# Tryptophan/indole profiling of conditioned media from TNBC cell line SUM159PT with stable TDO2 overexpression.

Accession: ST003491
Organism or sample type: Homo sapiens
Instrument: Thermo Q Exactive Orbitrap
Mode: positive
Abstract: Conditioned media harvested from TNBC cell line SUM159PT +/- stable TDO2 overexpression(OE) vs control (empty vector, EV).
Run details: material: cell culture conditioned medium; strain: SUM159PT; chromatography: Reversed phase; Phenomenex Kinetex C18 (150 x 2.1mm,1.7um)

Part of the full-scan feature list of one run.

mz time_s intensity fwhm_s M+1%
132.102 99 8.0e5 2 -
344.205 99 6.5e5 1 32
245.186 99 1.1e7 1 12
412.194 99 3.4e6 1 -
189.123 99 2.9e6 1 -
233.149 99 2.6e6 1 10
279.134 99 2.0e6 1 -
445.217 99 1.2e6 1 72
412.862 99 7.9e5 1 -
247.128 100 9.3e6 1 10
229.629 100 1.3e6 1 20
99.512 100 9.6e5 7 -
261.144 100 4.3e6 1 11
578.947 100 2.7e6 1 94
232.154 100 2.5e6 1 11
243.134 100 2.0e6 1 -
678.290 100 1.1e6 1 74
166.086 100 9.8e5 2 9
530.755 100 9.6e5 1 73
229.154 100 2.9e7 2 12
298.096 100 2.1e7 1 12
239.149 100 3.8e6 2 9
707.339 100 3.7e6 1 111
442.146 100 2.1e6 1 -
136.062 100 1.6e6 1 -
221.577 100 1.3e6 1 -
295.093 100 1.2e6 1 -
531.006 100 1.1e6 1 -
733.994 100 1.1e6 1 96
256.175 100 9.1e5 2 -
280.129 100 8.9e5 1 -
116.071 100 8.2e5 2 -
157.083 100 7.1e5 2 -
261.131 100 7.1e5 2 -
188.070 101 3.1e7 1 12
205.097 101 2.9e7 1 12
83.060 101 1.8e7 2 -
267.133 101 5.5e6 1 13
281.113 101 2.9e6 1 -
223.107 101 2.5e6 1 -
146.060 101 1.4e6 1 -
237.123 101 1.1e6 2 -
295.128 101 1.0e6 1 14
737.922 101 9.7e5 1 74
159.092 101 8.2e5 1 -
120.081 101 7.6e5 2 -
144.081 101 7.6e5 2 -
231.170 101 7.8e6 1 11
300.201 101 2.6e6 1 -
283.175 101 1.6e6 2 -
319.140 101 1.5e6 1 -
471.353 101 1.2e6 1 25
423.187 101 8.1e5 1 -
366.165 101 6.7e5 1 -
263.139 101 3.7e6 2 13
262.118 101 2.8e6 1 11
344.228 101 2.3e6 1 14
474.444 101 1.6e6 1 -
320.124 101 1.5e6 2 -
100.076 101 1.5e6 2 4
474.243 101 1.3e6 1 -
592.804 101 8.9e5 1 -
378.169 101 8.4e5 1 -
265.154 101 6.7e5 2 -
83.060 102 3.2e7 2 -
346.197 102 2.5e6 1 15
142.086 102 2.3e6 1 -
246.170 102 9.3e5 1 -
302.149 102 5.3e6 1 18
245.186 102 2.1e6 2 13
388.253 102 1.7e6 1 18
432.280 102 1.5e6 1 17
227.175 102 1.6e8 1 13
249.157 102 1.0e7 2 13
102.034 102 4.0e6 10 -
84.081 102 3.7e6 2 -
130.159 102 3.5e6 1 7
209.165 102 2.1e6 1 11
94.045 102 1.3e6 11 -
476.306 102 1.2e6 1 -
111.039 102 1.1e6 7 -
228.173 102 1.0e6 1 -
272.233 102 9.1e5 1 -
100.112 102 7.8e5 1 -
279.170 103 1.4e6 1 17
520.332 103 7.1e5 1 -
114.091 103 1.4e8 1 5
83.060 103 3.7e7 1 -
340.259 103 1.1e7 1 18
241.203 103 9.4e6 1 32
362.241 103 3.7e6 1 18
76.039 103 1.3e6 13 -
136.073 103 1.0e6 1 -
243.133 103 1.1e6 1 -
373.233 103 9.2e5 1 -
83.060 104 3.8e7 1 -
215.125 104 8.7e5 2 -
566.427 104 8.3e5 1 37
170.096 104 7.7e5 16 -
453.343 104 2.7e7 2 27
